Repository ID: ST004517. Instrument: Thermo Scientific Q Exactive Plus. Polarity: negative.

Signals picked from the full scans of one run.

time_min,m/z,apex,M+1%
15.31,115.9230,1.1e5,-
15.31,139.9446,9.4e4,-
15.31,270.9427,9.2e4,-
15.35,381.1738,6.2e5,24
15.35,388.2527,4.3e5,17
15.35,281.2485,3.9e5,21
15.35,462.2684,2.0e5,29
15.35,339.1999,2.0e5,18
15.35,265.1479,1.9e5,17
15.35,653.3012,1.7e5,34
15.35,293.1794,1.6e5,14
15.35,477.3044,8.0e4,-
15.36,527.3354,1.1e5,30
15.39,106.0410,5.0e5,-
15.39,84.9907,1.9e5,-
15.39,101.9808,1.1e5,-
15.39,191.0075,9.6e4,-
15.39,146.9659,7.8e4,-
15.40,124.0016,2.3e5,-
15.43,116.9284,9.4e5,-
15.43,116.9208,7.6e5,7
15.43,381.1739,6.0e5,27
15.43,145.9237,4.2e5,-
15.43,337.2056,2.4e5,16
15.43,98.9392,2.3e5,-
15.43,541.3206,2.0e5,29
15.43,608.5261,1.3e5,36
15.46,106.0411,7.5e5,5
15.46,101.9808,8.0e4,-
15.47,196.0364,2.0e5,7
15.49,116.9208,4.5e5,-
15.50,124.0016,3.9e5,3
15.50,191.0075,1.7e5,8
15.51,169.0255,4.4e5,-
15.54,84.9907,1.4e5,-
15.54,90.0097,1.4e5,-
15.54,145.0520,1.2e5,-
15.54,131.0363,1.1e5,-
15.54,83.0251,9.7e4,-
15.54,116.0253,7.8e4,-
15.57,89.0244,8.8e4,-
15.58,497.2943,1.0e5,28
15.60,107.0363,9.9e4,-
15.62,116.9285,2.5e5,-
15.64,653.5108,5.3e5,41
15.64,457.2263,3.1e5,30
15.64,116.9285,3.4e5,-
15.64,99.9258,2.5e5,6
15.64,101.9337,2.4e5,-
15.65,106.0410,5.2e5,-
15.69,106.0410,4.8e5,-
15.72,106.0410,8.1e5,-
15.80,701.5362,9.2e4,45
15.82,106.0410,5.7e5,-
15.85,113.9262,1.3e5,-
15.86,600.5211,9.4e4,42
15.87,101.9337,2.1e5,-
15.87,98.9392,8.5e4,-
15.88,113.9262,1.3e5,-
15.89,106.0410,8.6e5,-
15.89,511.3100,5.1e5,31
15.89,639.5318,1.3e5,-
15.92,169.0255,4.2e5,-
15.92,113.9262,1.2e5,-
15.93,653.5110,9.4e4,49
16.02,84.9907,1.0e5,-
16.02,327.2905,7.6e4,20
16.06,131.0363,8.7e4,-
16.06,107.0363,7.8e4,-
16.06,116.9208,7.0e5,6
16.10,101.9337,6.3e5,5
16.10,525.3254,4.6e5,33
16.10,99.9258,4.5e5,9
16.10,145.9236,4.0e5,10
16.10,113.9262,3.3e5,-
16.10,98.9391,2.6e5,-
16.10,231.9316,2.1e5,-
16.10,142.9289,1.7e5,-
16.10,339.1998,1.6e5,21
16.10,265.1479,1.2e5,11
16.10,557.4572,8.9e4,41
16.10,293.1793,7.7e4,18
16.11,116.9284,5.0e5,-
16.11,383.1894,5.0e5,24
16.11,591.3900,4.5e5,40
16.11,600.5208,1.3e5,39
16.13,183.9343,7.6e5,2
16.13,90.0097,2.2e5,-
16.13,131.0362,1.4e5,-
16.13,145.0518,1.0e5,-
16.13,116.0253,8.4e4,-
16.13,107.0362,8.1e4,-
16.16,169.0255,4.1e5,-
16.16,639.5316,1.4e5,-
16.18,90.0097,1.4e5,-
16.18,131.0362,1.3e5,-
16.18,116.0253,8.7e4,-
16.20,169.0255,4.5e5,-
16.21,106.0410,5.7e5,-
16.23,84.9907,1.2e5,-
16.23,98.9391,7.9e4,-
16.26,90.0097,2.1e5,-
16.26,131.0362,1.8e5,-
16.26,145.0518,1.5e5,-
16.26,107.0363,9.5e4,-
16.26,116.0253,9.4e4,-
16.26,130.0410,9.1e4,-
16.26,83.0251,8.4e4,-
16.29,84.9907,1.0e5,-
16.29,486.2860,1.0e5,19
16.30,90.0097,1.8e5,-
16.30,131.0364,1.3e5,-
16.30,116.0254,8.8e4,-
16.31,619.4214,1.1e5,35
16.32,485.2825,3.4e5,-
16.35,84.9907,1.2e5,-
16.36,116.9208,3.2e5,-
16.36,131.0361,1.2e5,-
16.36,145.0517,9.7e4,-
16.36,90.0097,8.9e4,-
16.36,107.0362,7.9e4,-
16.39,169.0255,4.1e5,-
16.39,113.9262,1.4e5,-
16.43,99.9258,2.6e5,-
16.43,84.9907,1.4e5,-
16.43,98.9391,9.0e4,-
16.48,106.0410,6.7e5,-
16.49,169.0255,4.1e5,-
16.49,116.9284,2.6e5,-
16.51,113.9262,1.5e5,-
16.53,131.0361,2.8e5,-
16.53,90.0097,2.7e5,-
16.53,145.0518,2.3e5,-
16.53,130.0410,1.4e5,-
16.53,107.0362,1.3e5,-
16.53,116.0253,1.1e5,-
16.53,120.0566,9.3e4,-
16.53,157.0518,9.1e4,-
16.53,118.0410,7.9e4,-
16.54,98.9391,8.7e4,-
16.55,89.0244,7.9e4,-
16.62,443.2473,2.4e5,27
16.62,489.2529,1.3e5,33
16.62,528.2639,9.5e4,38
16.64,196.0364,1.6e5,-
16.64,169.0254,4.2e5,-
16.65,116.9284,2.8e5,-
16.66,298.0057,9.8e4,-
16.67,98.9391,9.2e4,-
16.73,106.0410,8.5e5,-
16.73,113.9262,1.8e5,-
16.73,251.9481,1.4e5,-
16.75,116.9284,3.1e5,-
16.75,99.9258,3.1e5,-
16.75,607.4215,3.1e5,39
16.75,646.4322,1.6e5,46
16.75,98.9391,1.2e5,-
16.76,196.0364,1.8e5,10
16.80,106.0410,8.9e5,-
16.83,169.0255,3.5e5,-
16.83,98.9391,1.1e5,-
16.84,90.0097,1.1e5,-
16.84,131.0363,9.4e4,-
16.86,145.0520,1.1e5,-
16.88,117.9190,1.1e5,-
16.88,99.9258,3.4e5,8
16.90,619.4212,2.6e5,41
16.90,658.4322,1.3e5,43
16.90,116.9284,3.6e5,-
16.90,113.9262,2.1e5,-
16.90,98.9391,1.2e5,-
16.95,106.0410,8.3e5,-
16.95,113.9262,2.1e5,-
17.00,106.0410,8.5e5,-
17.00,90.0097,1.1e5,-
17.01,116.9284,3.6e5,-
17.02,84.9907,3.6e5,-
17.02,151.9965,9.3e4,-
17.04,131.0363,1.0e5,-
17.04,90.0097,7.7e4,-
17.04,145.0518,7.7e4,-
17.06,116.9284,3.3e5,-
17.08,84.9907,4.0e5,-
17.09,124.0015,8.8e5,-
17.09,116.9284,3.7e5,-
17.09,98.9391,1.2e5,-
17.09,117.9190,1.1e5,-
17.10,145.9235,2.4e5,-
17.10,151.9964,1.1e5,-
17.11,117.9190,1.2e5,-
17.15,191.0074,4.3e5,-
17.15,106.0410,4.2e5,-
17.15,116.9284,4.1e5,-
17.15,84.9907,4.2e5,1
17.17,298.0056,1.6e5,14
17.17,151.9964,1.2e5,7
17.17,219.9839,8.6e4,-
17.18,113.9261,2.1e5,-
17.18,152.9780,1.1e5,-
17.18,173.9784,9.7e4,-
17.19,653.5470,1.4e5,41
17.19,90.0097,1.0e5,-
17.21,98.9391,1.4e5,-
17.22,169.0254,3.1e5,-
17.22,196.0363,2.1e5,7
17.23,251.9218,1.1e5,-
17.25,98.9391,1.6e5,-
17.25,117.9190,1.4e5,-
17.28,145.9235,3.4e5,-
17.28,102.9319,8.5e4,-
17.30,90.0097,1.4e5,-
17.30,131.0363,9.7e4,-
17.30,113.9261,2.8e5,-
17.31,621.4367,5.4e5,38
17.31,660.4476,2.0e5,43
17.35,84.0090,7.6e5,-
17.35,116.9208,6.5e5,-
17.35,145.9235,3.2e5,-
17.35,113.9261,2.6e5,-
17.35,98.9391,1.7e5,-
17.35,90.0097,1.1e5,-
17.35,107.0443,9.8e4,-
17.35,107.0362,9.2e4,-
17.35,130.0409,8.3e4,-
17.36,99.9257,4.4e5,-
17.36,84.9907,3.2e5,-
17.37,251.9480,1.1e5,-
17.37,212.9371,8.6e4,-
17.38,116.9284,5.1e5,-
17.38,151.9964,1.3e5,-
17.41,124.0015,9.1e5,-
17.42,84.9906,5.4e5,-
17.42,151.9964,1.4e5,-
17.42,98.9391,1.3e5,-
17.43,106.0409,7.8e5,5
17.43,90.0097,1.1e5,-
17.43,101.9808,1.0e5,-
17.46,485.2724,9.7e4,40
17.46,691.5625,8.5e4,48
17.47,719.6302,1.4e5,54
17.47,80.0117,1.2e5,-
17.47,84.0078,1.1e5,-
17.47,100.9855,8.1e4,-
17.48,191.0074,7.7e5,-
17.48,196.0363,1.4e5,7
17.50,106.0409,2.4e5,-
17.52,653.5468,6.1e5,43
17.52,614.5359,1.8e5,44
17.55,98.9391,1.4e5,-
17.55,151.9964,1.9e5,-
17.57,84.9906,7.4e5,-
17.58,98.9391,1.5e5,-
17.60,106.0409,5.0e5,-
17.60,113.9261,2.5e5,-
17.60,84.0090,5.3e5,4
17.60,151.9964,2.3e5,-
17.61,84.9906,6.7e5,-
17.62,98.9391,1.8e5,-
17.63,113.9261,2.5e5,-
17.63,116.9284,5.4e5,-
17.67,84.0091,7.3e5,-
17.67,113.9261,2.5e5,-
17.68,106.0410,9.3e5,-
17.68,116.9284,5.6e5,-
17.68,90.0097,8.9e4,-
17.71,116.9208,6.1e5,-
17.71,84.0090,9.4e5,-
17.72,116.9284,5.9e5,-
17.73,117.9190,1.5e5,-
17.73,90.0097,1.1e5,-
17.73,131.0362,7.8e4,-
17.77,116.9208,6.9e5,7
17.77,116.9284,5.5e5,-
17.79,116.9208,6.8e5,-
17.79,116.9284,5.6e5,-
17.79,98.9391,2.1e5,-
17.79,102.9319,1.1e5,-
17.80,113.9261,3.0e5,-
17.81,106.0410,9.5e5,-
17.82,145.9236,3.7e5,-
17.82,113.9261,2.9e5,-
17.82,84.9907,7.0e5,-
17.82,151.9964,2.5e5,-
17.82,98.9391,2.2e5,-
17.83,139.9447,3.2e5,-
17.84,169.0254,2.2e5,-
17.86,131.0362,1.6e5,-
17.86,90.0097,1.1e5,-
17.86,83.0251,8.6e4,-
17.87,102.9319,1.2e5,-
17.88,84.9906,6.9e5,-
17.88,196.0363,2.0e5,8
17.90,113.9261,2.8e5,-
17.91,102.9319,1.3e5,3
17.91,760.5793,9.2e4,46
17.92,106.0409,4.7e5,-
17.94,84.0090,7.1e5,-
17.94,151.9964,2.5e5,-
17.95,84.0090,8.4e5,-
17.95,113.9261,3.1e5,-
17.97,98.9390,2.1e5,-
17.99,98.9391,2.5e5,-
17.99,251.9479,1.3e5,-
17.99,142.9674,1.2e5,-
17.99,212.9893,1.1e5,-
18.00,124.0014,8.4e5,-
18.00,326.9821,3.2e5,-
18.00,298.0055,3.1e5,-
18.00,173.9784,2.9e5,-
18.00,258.9947,2.0e5,-
18.00,365.9929,1.8e5,12
18.00,405.0038,1.5e5,-
18.00,433.9802,1.0e5,-
18.00,145.9835,9.7e4,-
18.02,251.9217,2.4e5,-
18.02,394.9691,2.0e5,-
18.02,212.9370,1.6e5,-
18.02,241.9658,9.9e4,-
18.02,462.9566,9.7e4,-
18.03,101.9807,8.9e5,-
18.03,113.9261,8.9e5,-
18.03,142.9288,8.4e5,-
18.03,135.8946,7.0e5,-
18.03,139.9444,6.6e5,-
18.03,135.9708,5.8e5,-
18.03,93.0093,5.7e5,-
18.03,98.9490,4.9e5,-
18.03,168.9865,4.9e5,-
18.03,117.9190,4.4e5,-
18.03,132.9231,4.0e5,-
18.03,248.9730,3.3e5,-
18.03,184.9343,3.0e5,-
18.03,121.0042,2.5e5,-
18.03,181.9399,1.5e5,-
18.03,97.9312,1.2e5,-
18.04,301.6271,9.4e5,-
18.04,311.1685,9.3e5,17
18.04,491.3197,9.3e5,30
18.04,497.2941,8.9e5,29
18.04,96.9600,8.5e5,-
18.04,536.3048,6.5e5,26
18.04,197.9630,6.1e5,-
18.04,212.9108,5.1e5,-
18.04,495.2785,4.3e5,20
18.04,493.3357,4.1e5,26
18.04,280.8980,3.7e5,-
18.04,280.6259,3.6e5,-
18.04,509.2923,3.5e5,30
18.04,256.9972,3.2e5,-
18.04,297.1528,2.9e5,-
18.04,513.2894,2.8e5,23
18.04,132.9001,2.7e5,-
18.04,309.1739,2.7e5,-
18.04,552.2997,2.6e5,-
18.04,121.9439,2.5e5,-
18.04,321.2103,2.5e5,-
18.04,141.9675,2.4e5,-
18.04,337.2053,2.2e5,-
18.04,550.2843,2.1e5,-
18.04,495.3145,2.0e5,-
18.04,493.2629,2.0e5,-
18.04,477.3039,1.8e5,-
18.04,511.2730,1.6e5,-
18.04,390.2680,1.6e5,-
18.04,96.9582,1.5e5,-
18.04,507.3146,1.4e5,-
18.04,270.9427,1.4e5,-
18.04,529.2835,1.1e5,-
18.04,353.2003,1.1e5,-
18.04,572.3019,1.1e5,-
18.04,505.3350,9.9e4,-
18.04,509.3307,8.9e4,-
18.04,202.9083,8.7e4,-
18.04,527.2683,8.6e4,-
18.04,433.3450,8.1e4,-
18.04,381.2315,7.6e4,-
18.06,287.9713,8.7e5,-
18.06,355.9586,8.4e5,-
18.06,187.9419,8.0e5,-
18.06,367.9061,7.9e5,-
18.06,714.5074,7.2e5,41
18.06,151.9964,6.7e5,-
18.06,601.2789,6.6e5,39
18.06,794.5318,6.3e5,45
18.06,423.9459,5.5e5,-
18.06,152.9780,4.9e5,-
18.06,462.2683,4.7e5,32
18.06,491.9333,4.6e5,-
18.06,129.9363,4.5e5,-
18.06,232.9313,4.1e5,17
18.06,333.9378,4.1e5,-
18.06,493.2939,3.7e5,31
18.06,219.9838,3.6e5,-
18.06,163.8974,3.2e5,-
18.06,669.2648,3.1e5,-
18.06,119.9074,3.1e5,-
18.06,549.2869,3.1e5,-
18.06,345.9297,2.9e5,-
18.06,108.0066,2.8e5,-
18.06,220.9654,2.7e5,-
